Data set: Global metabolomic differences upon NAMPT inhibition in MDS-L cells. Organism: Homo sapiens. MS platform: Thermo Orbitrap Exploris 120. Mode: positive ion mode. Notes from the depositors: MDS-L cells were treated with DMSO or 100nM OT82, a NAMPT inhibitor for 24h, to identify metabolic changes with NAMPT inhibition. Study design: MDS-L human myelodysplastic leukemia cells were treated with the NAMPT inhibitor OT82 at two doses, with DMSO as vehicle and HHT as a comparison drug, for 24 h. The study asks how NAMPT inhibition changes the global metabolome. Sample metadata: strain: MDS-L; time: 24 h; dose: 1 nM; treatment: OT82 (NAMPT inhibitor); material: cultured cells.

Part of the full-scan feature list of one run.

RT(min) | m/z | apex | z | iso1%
3.48 | 110.071 | 1.3e5 | - | -
3.48 | 153.113 | 1.1e5 | - | -
3.48 | 167.129 | 6.1e4 | - | -
3.48 | 151.098 | 5.1e4 | - | -
3.48 | 169.145 | 5.0e4 | - | -
3.48 | 131.082 | 4.7e4 | - | -
3.48 | 726.531 | 2.9e4 | 1 | 54
3.48 | 110.522 | 2.9e4 | - | -
3.51 | 122.071 | 1.0e5 | - | -
3.51 | 82.053 | 5.3e4 | - | -
3.51 | 175.097 | 3.6e4 | - | -
3.51 | 114.074 | 3.2e4 | - | -
3.51 | 123.079 | 2.8e5 | 1 | 7
3.51 | 140.082 | 2.1e5 | - | -
3.51 | 107.061 | 1.0e5 | - | -
3.51 | 136.087 | 6.5e4 | - | -
3.51 | 161.082 | 6.2e4 | - | -
3.51 | 148.087 | 5.2e4 | - | -
3.51 | 120.056 | 5.1e4 | - | -
3.51 | 160.074 | 4.0e4 | - | -
3.51 | 96.056 | 2.9e4 | - | -
3.52 | 103.956 | 8.8e4 | - | -
3.52 | 110.522 | 3.4e4 | - | -
3.52 | 87.092 | 4.3e5 | - | -
3.52 | 128.118 | 3.4e5 | 1 | 6
3.52 | 126.103 | 2.2e5 | - | -
3.52 | 163.098 | 1.8e5 | - | -
3.52 | 111.092 | 1.6e5 | - | -
3.52 | 97.076 | 1.6e5 | - | -
3.52 | 113.107 | 1.6e5 | - | -
3.52 | 112.087 | 1.5e5 | - | -
3.52 | 110.071 | 1.3e5 | - | -
3.52 | 98.071 | 1.2e5 | - | -
3.52 | 96.068 | 1.1e5 | - | -
3.52 | 153.113 | 1.0e5 | - | -
3.52 | 179.093 | 8.6e4 | - | -
3.52 | 149.082 | 7.1e4 | - | -
3.52 | 108.068 | 6.9e4 | - | -
3.52 | 167.129 | 6.1e4 | - | -
3.52 | 138.103 | 5.9e4 | - | -
3.52 | 101.035 | 5.9e4 | - | -
3.52 | 151.098 | 5.8e4 | - | -
3.52 | 70.065 | 5.8e4 | - | -
3.52 | 176.106 | 5.6e4 | - | -
3.52 | 202.109 | 5.1e4 | - | -
3.52 | 140.118 | 4.9e4 | - | -
3.52 | 114.103 | 4.8e4 | - | -
3.52 | 125.107 | 4.6e4 | - | -
3.52 | 101.108 | 4.3e4 | - | -
3.52 | 152.118 | 4.2e4 | - | -
3.52 | 121.064 | 4.1e4 | - | -
3.52 | 154.134 | 3.9e4 | - | -
3.52 | 167.093 | 3.7e4 | - | -
3.52 | 135.079 | 3.6e4 | - | -
3.52 | 142.134 | 3.6e4 | - | -
3.52 | 109.076 | 3.5e4 | - | -
3.52 | 129.066 | 3.3e4 | - | -
3.52 | 200.093 | 3.0e4 | - | -
3.52 | 179.129 | 3.0e4 | - | -
3.52 | 194.140 | 2.9e4 | - | -
3.53 | 95.061 | 1.1e5 | - | -
3.53 | 155.129 | 6.5e4 | - | -
3.53 | 169.145 | 5.8e4 | - | -
3.53 | 72.081 | 5.1e4 | - | -
3.53 | 181.145 | 4.4e4 | - | -
3.53 | 166.134 | 3.2e4 | - | -
3.53 | 139.123 | 2.6e4 | - | -
3.54 | 639.216 | 8.7e4 | - | -
3.54 | 121.966 | 1.8e5 | - | -
3.55 | 540.159 | 1.6e5 | - | -
3.56 | 613.182 | 8.8e4 | 1 | 36
3.56 | 519.139 | 7.3e4 | - | -
3.56 | 545.115 | 3.0e4 | - | -
3.56 | 638.216 | 1.6e5 | - | -
3.56 | 558.095 | 4.7e4 | - | -
3.57 | 153.113 | 1.1e5 | - | -
3.57 | 640.213 | 6.3e4 | - | -
3.57 | 155.129 | 5.6e4 | - | -
3.57 | 154.134 | 4.6e4 | - | -
3.57 | 152.118 | 4.3e4 | - | -
3.57 | 175.098 | 3.7e4 | - | -
3.57 | 110.522 | 3.5e4 | - | -
3.57 | 196.156 | 3.3e4 | - | -
3.57 | 520.139 | 3.3e4 | 1 | 37
3.57 | 310.311 | 3.1e4 | - | -
3.57 | 150.103 | 2.9e4 | - | -
3.57 | 166.134 | 2.8e4 | - | -
3.57 | 190.109 | 2.7e4 | - | -
3.57 | 121.966 | 1.9e5 | - | -
3.58 | 99.055 | 4.5e5 | - | -
3.58 | 87.092 | 4.3e5 | - | -
3.58 | 83.061 | 3.9e5 | - | -
3.58 | 566.194 | 3.3e5 | 1 | 35
3.58 | 128.118 | 3.1e5 | - | -
3.58 | 111.092 | 1.6e5 | - | -
3.58 | 113.107 | 1.4e5 | - | -
3.58 | 112.087 | 1.3e5 | - | -
3.58 | 111.020 | 1.1e5 | - | -
3.58 | 169.145 | 5.3e4 | - | -
3.59 | 542.121 | 3.7e5 | - | -
